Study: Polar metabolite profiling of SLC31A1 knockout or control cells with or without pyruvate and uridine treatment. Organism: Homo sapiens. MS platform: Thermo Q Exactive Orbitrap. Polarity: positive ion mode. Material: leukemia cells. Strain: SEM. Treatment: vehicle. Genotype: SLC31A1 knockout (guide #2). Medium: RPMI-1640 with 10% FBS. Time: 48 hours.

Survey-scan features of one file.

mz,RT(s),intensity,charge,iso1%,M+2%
261.144,424,8.2e4,-,-,-
303.071,424,5.8e4,-,-,-
388.105,424,5.4e4,-,-,-
157.097,426,3.2e5,-,-,-
305.086,426,1.6e5,-,-,-
183.061,426,1.2e5,-,-,-
461.357,426,1.2e5,-,-,-
462.160,426,1.1e5,-,-,-
219.019,426,9.6e4,-,-,-
444.378,426,8.4e4,-,-,-
258.072,426,7.3e4,-,-,-
155.010,426,7.2e4,-,-,-
136.039,426,7.1e4,-,-,-
424.143,426,6.5e4,-,-,-
506.149,426,6.3e4,-,-,-
393.101,426,5.4e4,-,-,-
115.050,426,5.1e4,-,-,-
347.106,426,4.8e4,-,-,-
259.056,426,4.3e4,-,-,-
130.123,427,1.3e5,-,-,-
385.086,427,1.1e5,-,-,-
420.148,427,8.3e4,-,-,-
391.122,427,7.8e4,-,-,-
487.107,427,6.5e4,-,-,-
140.002,427,5.0e4,-,-,-
116.038,429,3.2e5,-,-,-
282.083,429,2.3e5,-,-,-
158.092,429,9.0e4,-,-,-
452.074,429,8.9e4,-,-,-
224.088,429,8.7e4,-,-,-
480.114,429,8.1e4,-,-,-
417.064,429,6.3e4,-,-,-
290.268,429,5.5e4,-,-,-
313.102,429,5.3e4,-,-,-
420.112,429,5.1e4,-,-,-
367.060,429,4.7e4,-,-,-
129.065,429,4.7e4,-,-,-
177.160,429,4.4e4,-,-,-
357.044,429,4.3e4,-,-,-
167.154,430,3.1e5,-,-,-
190.107,430,2.7e5,-,-,-
116.105,430,2.3e5,-,-,-
116.080,430,1.4e5,-,-,-
297.068,430,1.2e5,-,-,-
116.059,430,9.4e4,-,-,-
490.154,430,8.9e4,-,-,-
124.024,430,8.2e4,-,-,-
121.087,430,7.6e4,-,-,-
185.064,430,7.2e4,-,-,-
315.118,430,7.1e4,-,-,-
648.190,430,7.0e4,-,-,-
179.081,430,7.0e4,-,-,-
582.145,430,5.7e4,-,-,-
279.058,430,5.0e4,-,-,-
287.075,430,4.8e4,-,-,-
463.088,432,2.4e5,-,-,-
183.029,432,1.7e5,-,-,-
272.076,432,1.6e5,-,-,-
325.063,432,1.3e5,-,-,-
217.118,432,1.1e5,-,-,-
485.069,432,1.0e5,-,-,-
327.069,432,7.7e4,-,-,-
291.082,432,7.2e4,-,-,-
326.107,432,6.9e4,-,-,-
146.117,432,6.5e4,-,-,-
95.060,432,6.3e4,-,-,-
263.190,432,5.9e4,-,-,-
462.091,432,5.3e4,-,-,-
124.087,433,4.0e5,-,-,-
241.154,433,3.4e5,1,15,-
263.061,433,2.2e5,-,-,-
345.080,433,1.9e5,-,-,-
247.070,433,1.4e5,-,-,-
154.050,433,1.4e5,-,-,-
230.140,433,1.2e5,-,-,-
389.122,433,1.1e5,-,-,-
165.066,433,1.1e5,-,-,-
274.079,433,9.6e4,-,-,-
559.995,433,9.1e4,-,-,-
211.071,433,8.0e4,-,-,-
96.044,433,7.9e4,-,-,-
179.034,433,7.7e4,-,-,-
166.050,433,7.5e4,-,-,-
202.180,433,5.2e4,-,-,-
555.109,434,2.2e5,-,-,-
279.070,434,2.1e5,-,-,-
155.034,434,1.0e5,-,-,-
533.130,434,9.8e4,-,-,-
377.087,434,8.4e4,-,-,-
361.075,434,6.7e4,-,-,-
149.044,434,6.5e4,-,-,-
120.069,434,5.2e4,-,-,-
457.303,434,5.0e4,-,-,-
199.060,434,4.9e4,-,-,-
347.096,436,3.6e5,1,16,-
319.063,436,2.9e5,-,-,-
261.060,436,2.7e5,-,-,-
187.108,436,1.1e5,-,-,-
113.023,436,1.0e5,-,-,-
234.077,436,8.1e4,-,-,-
140.126,436,7.2e4,-,-,-
341.096,436,6.6e4,-,-,-
369.077,436,6.1e4,-,-,-
256.175,436,5.0e4,-,-,-
194.102,436,4.7e4,-,-,-
210.061,436,4.3e4,-,-,-
197.044,437,4.2e5,-,-,-
150.076,437,2.8e5,-,-,-
389.030,437,9.2e4,-,-,-
652.185,437,7.5e4,-,-,-
170.045,437,7.2e4,-,-,-
160.097,437,6.7e4,-,-,-
386.167,437,6.4e4,-,-,-
499.066,437,5.5e4,-,-,-
547.128,437,5.0e4,-,-,-
230.066,439,2.7e5,-,-,-
147.044,439,2.1e5,-,-,-
209.044,439,2.1e5,-,-,-
367.048,439,2.0e5,-,-,-
189.123,439,1.4e5,-,-,-
173.044,439,1.2e5,-,-,-
301.031,439,1.2e5,-,-,-
318.117,439,1.1e5,-,-,-
85.028,439,1.0e5,-,-,-
225.087,439,5.4e4,-,-,-
329.004,439,5.4e4,-,-,-
198.076,439,5.0e4,-,-,-
156.074,440,2.6e5,-,-,-
119.049,440,2.3e5,-,-,-
289.072,440,2.0e5,-,-,-
141.018,440,1.9e5,-,-,-
118.065,440,9.8e4,-,-,-
703.005,440,7.8e4,-,-,-
212.103,440,7.7e4,-,-,-
412.143,440,7.6e4,-,-,-
290.087,440,6.6e4,-,-,-
240.050,440,6.4e4,-,-,-
366.051,440,6.3e4,-,-,-
453.172,440,6.0e4,-,-,-
515.119,440,6.0e4,-,-,-
194.113,440,5.9e4,-,-,-
121.063,440,5.7e4,-,-,-
343.112,440,4.8e4,-,-,-
198.149,440,4.1e4,-,-,-
187.071,442,3.2e5,-,-,-
153.066,442,1.4e5,-,-,-
144.096,442,1.2e5,-,-,-
428.091,442,9.3e4,-,-,-
144.029,442,8.8e4,-,-,-
165.113,442,8.5e4,-,-,-
207.124,442,7.0e4,-,-,-
380.154,442,5.6e4,-,-,-
128.071,443,3.1e5,-,-,-
383.136,443,2.2e5,-,-,-
786.157,443,1.3e5,1,54,-
201.051,443,1.1e5,-,-,-
169.061,443,8.5e4,-,-,-
129.092,443,6.6e4,-,-,-
115.050,443,5.4e4,-,-,-
496.147,443,5.2e4,-,-,-
229.154,445,1.1e5,-,-,-
120.070,445,7.7e4,-,-,-
163.133,445,4.0e4,-,-,-
233.113,448,1.5e5,-,-,-
171.096,448,9.6e4,-,-,-
318.080,448,6.9e4,-,-,-
136.039,448,5.1e4,-,-,-
286.054,449,7.4e4,-,-,-
218.085,449,6.9e4,-,-,-
172.116,449,6.8e4,-,-,-
170.081,449,5.2e4,-,-,-
760.575,449,4.1e4,-,-,-
190.035,451,3.8e5,-,-,-
327.102,451,1.6e5,-,-,-
182.165,451,1.0e5,-,-,-
177.160,451,8.5e4,-,-,-
212.103,451,7.5e4,-,-,-
152.057,451,6.0e4,-,-,-
87.044,451,4.6e4,-,-,-
258.097,451,4.4e4,-,-,-
123.040,452,1.1e5,-,-,-
89.034,452,9.8e4,-,-,-
141.139,452,7.1e4,-,-,-
273.108,452,5.3e4,-,-,-
246.001,452,5.3e4,-,-,-
253.104,454,1.3e5,-,-,-
512.160,455,7.1e4,-,-,-
469.094,455,6.8e4,-,-,-
168.011,455,6.0e4,-,-,-
281.105,455,5.3e4,-,-,-
176.055,455,4.6e4,-,-,-
431.092,455,4.5e4,-,-,-
124.087,457,3.5e5,-,-,-
230.113,457,2.2e5,-,-,-
261.108,457,1.1e5,-,-,-
319.112,457,7.2e4,-,-,-
329.047,457,6.9e4,-,-,-
680.472,457,5.4e4,-,-,-
160.133,458,2.4e5,-,-,-
385.072,458,9.6e4,-,-,-
